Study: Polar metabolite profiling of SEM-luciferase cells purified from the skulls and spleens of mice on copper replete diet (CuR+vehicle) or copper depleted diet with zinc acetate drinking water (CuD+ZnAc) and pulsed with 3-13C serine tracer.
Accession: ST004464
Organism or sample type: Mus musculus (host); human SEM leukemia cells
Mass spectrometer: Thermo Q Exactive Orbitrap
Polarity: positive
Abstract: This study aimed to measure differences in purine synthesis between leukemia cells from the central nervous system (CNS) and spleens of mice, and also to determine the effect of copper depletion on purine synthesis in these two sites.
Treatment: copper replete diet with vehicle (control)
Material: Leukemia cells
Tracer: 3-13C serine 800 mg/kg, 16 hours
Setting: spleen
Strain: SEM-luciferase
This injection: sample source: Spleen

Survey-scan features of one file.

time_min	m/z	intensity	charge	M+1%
4.61	814.902	1.1e7	1	32
4.61	248.143	7.5e6	1	13
4.61	118.081	3.6e6	-	-
4.61	92.110	3.0e6	-	-
4.61	102.127	2.7e6	-	-
4.63	74.096	2.4e6	1	7
4.65	150.058	4.4e6	-	-
4.71	118.091	2.4e6	-	-
4.71	118.052	1.8e6	-	-
4.73	263.068	2.6e6	1	14
4.75	118.086	7.6e8	1	0
4.75	133.031	3.5e6	-	-
4.77	119.089	4.9e7	1	3
4.77	124.086	1.1e7	-	-
4.77	235.161	3.0e6	-	-
4.79	118.082	5.6e6	-	-
4.79	176.139	5.5e6	1	8
4.80	118.090	5.3e6	-	-
4.90	118.082	3.7e6	-	-
4.90	74.096	2.3e6	-	-
4.98	188.070	6.0e7	1	12
4.98	205.095	5.1e7	1	12
4.98	133.031	1.5e7	1	7
4.98	104.052	4.1e6	-	-
4.98	138.048	3.8e6	-	-
4.98	146.059	3.1e6	1	10
4.98	159.091	1.7e6	-	-
5.00	150.058	7.8e7	1	6
5.00	156.071	1.2e7	-	-
5.24	102.054	4.8e6	-	-
5.26	132.101	9.1e6	-	-
5.28	120.065	5.2e6	-	-
5.28	222.094	1.8e6	-	-
5.32	132.101	7.7e6	-	-
5.40	130.158	2.4e7	1	9
5.47	148.096	3.8e6	1	7
5.47	124.086	2.5e6	-	-
5.59	130.086	7.6e6	1	7
5.59	104.070	2.4e6	1	5
5.72	119.089	5.1e6	-	-
5.78	72.081	8.0e6	-	-
5.78	178.122	2.2e6	-	-
5.82	124.100	3.0e6	-	-
5.92	241.150	5.1e6	1	14
5.93	102.127	1.2e7	1	7
5.95	167.154	1.9e6	-	-
5.95	116.066	1.8e6	-	-
5.97	122.084	8.7e6	-	-
5.97	70.065	5.6e6	1	6
5.97	116.066	2.0e6	-	-
6.01	158.153	7.6e6	1	9
6.07	230.182	6.6e6	1	13
6.11	116.074	2.1e6	-	-
6.13	786.133	2.9e6	1	41
6.13	194.047	2.1e6	-	-
6.15	537.970	2.7e6	1	23
6.15	229.150	1.9e6	1	15
6.15	155.010	1.8e6	-	-
6.16	228.083	1.7e6	-	-
6.18	116.070	2.8e8	1	6
6.18	122.084	8.7e6	-	-
6.18	478.145	1.8e6	2	62
6.20	189.123	2.1e6	-	-
6.22	378.120	1.2e7	1	18
6.24	90.091	2.0e6	-	-
6.26	170.092	4.4e7	1	8
6.26	115.039	3.8e6	-	-
6.28	182.080	1.5e8	1	10
6.28	263.068	7.9e7	1	10
6.28	165.054	3.7e7	1	10
6.28	245.059	2.3e7	1	10
6.28	192.108	1.8e7	-	-
6.28	123.044	1.4e7	1	7
6.28	285.048	9.2e6	1	13
6.28	119.049	7.8e6	1	10
6.28	444.124	5.6e6	1	21
6.28	321.115	2.7e6	1	16
6.28	118.065	1.9e6	1	11
6.30	136.075	3.7e7	1	9
6.30	147.043	8.2e6	1	10
6.30	174.084	3.6e6	-	-
6.30	188.100	1.9e6	-	-
6.32	145.099	3.7e6	-	-
6.34	124.086	1.1e7	-	-
6.37	88.112	1.1e7	-	-
6.41	380.129	3.0e6	1	19
6.41	146.081	1.8e6	-	-
6.43	160.133	3.8e6	-	-
6.45	123.044	5.3e6	-	-
6.47	162.105	2.1e6	-	-
6.51	162.112	3.1e8	1	7
6.51	721.473	2.2e6	1	50
6.53	146.117	6.7e7	1	8
6.53	88.112	1.2e7	-	-
6.55	162.119	2.0e6	-	-
6.55	173.091	1.9e6	-	-
6.59	113.107	2.3e6	-	-
6.62	385.109	1.0e7	1	19
6.70	175.107	3.2e6	-	-
6.74	104.070	1.0e7	-	-
6.76	166.053	8.6e6	1	6
6.85	810.102	5.6e6	1	35
6.87	104.070	1.3e7	1	5
6.87	444.354	2.3e6	1	32
6.91	247.052	4.3e7	1	8
6.91	318.992	3.8e7	1	13
6.91	269.032	9.7e6	1	7
6.91	322.999	5.4e6	1	8
6.91	173.020	2.5e6	-	-
6.91	300.983	2.4e6	1	13
6.95	122.081	4.2e6	1	4
6.97	192.049	4.4e6	-	-
7.12	647.425	6.1e6	1	46
7.18	333.022	2.0e6	1	8
7.22	292.000	7.8e6	1	8
7.26	148.096	3.0e6	1	6
7.31	262.121	4.4e6	1	13
7.31	332.061	2.0e6	-	-
7.35	235.088	9.5e7	1	9
7.35	130.159	8.0e6	-	-
7.37	191.102	5.6e6	1	7
7.37	147.076	4.0e6	-	-
7.37	246.085	2.5e6	-	-
7.37	204.042	2.4e6	-	-
7.37	226.177	1.7e6	1	18
7.37	126.021	1.7e6	-	-
7.39	212.093	2.2e7	1	8
7.39	174.039	4.8e6	1	9
7.41	375.179	1.8e6	1	18
7.43	90.055	3.7e6	-	-
7.45	338.327	7.6e6	1	27
7.45	124.999	2.6e6	-	-
7.47	336.039	3.6e6	-	-
7.47	177.043	2.3e6	-	-
7.49	711.036	1.6e7	-	-
7.49	444.031	4.3e6	-	-
7.49	499.027	3.9e6	-	-
7.49	497.030	3.1e6	-	-
7.49	323.050	2.4e6	-	-
7.49	285.037	2.3e6	-	-
7.49	707.042	2.1e6	-	-
7.51	713.033	1.9e7	1	9
7.51	118.086	1.5e7	-	-
7.51	717.028	9.3e6	1	7
7.51	74.096	8.4e6	1	7
7.51	338.036	6.4e6	-	-
7.51	446.028	4.6e6	-	-
7.51	501.024	2.9e6	-	-
7.51	342.028	2.5e6	-	-
7.51	442.034	2.2e6	-	-
7.51	179.040	2.2e6	-	-
7.51	270.140	1.8e6	-	-
7.52	709.039	8.2e6	1	14
7.52	340.031	5.5e6	-	-
7.52	393.031	2.2e6	-	-
7.54	90.055	8.1e6	-	-
7.54	391.034	2.5e6	-	-
7.54	274.084	2.0e6	-	-
7.56	132.065	4.1e7	1	6
7.56	448.025	3.6e6	-	-
7.58	133.080	2.2e7	1	10
7.58	412.095	6.5e6	1	18
7.58	362.067	5.8e6	-	-
7.58	114.066	3.3e6	-	-
7.58	442.102	2.5e6	-	-
7.58	298.077	2.3e6	-	-
7.58	258.056	2.1e6	-	-
7.58	287.034	1.8e6	-	-
7.58	712.034	1.8e6	-	-
7.62	133.073	5.0e6	-	-
7.62	411.099	1.7e6	-	-
7.64	132.076	4.6e8	1	0
7.64	124.999	1.3e7	-	-
7.64	257.056	6.6e6	-	-
7.64	258.080	4.7e6	-	-
7.64	257.989	4.1e6	-	-
7.64	397.624	3.2e6	2	46
7.64	98.984	3.0e6	-	-
7.64	526.164	2.0e6	2	61
7.64	503.021	1.8e6	-	-
7.66	389.160	2.6e7	-	-
7.66	258.088	2.4e7	1	10
7.66	258.091	2.0e7	-	-
7.66	258.121	1.0e7	-	-
7.66	262.095	9.0e6	-	-
7.66	523.165	4.8e6	-	-
7.66	71.073	2.1e6	-	-
7.66	86.096	2.1e6	-	-
7.66	361.071	1.9e6	-	-
7.66	240.095	1.8e6	-	-
7.66	269.087	1.7e6	-	-
7.68	258.210	4.0e6	-	-
7.68	258.129	3.4e6	-	-
7.68	261.597	2.6e6	-	-
7.68	132.071	2.2e6	-	-
7.68	310.102	1.9e6	-	-
7.70	258.214	5.8e6	-	-
7.72	184.072	2.2e7	-	-
7.72	74.060	7.3e6	-	-
7.72	165.087	5.9e6	-	-
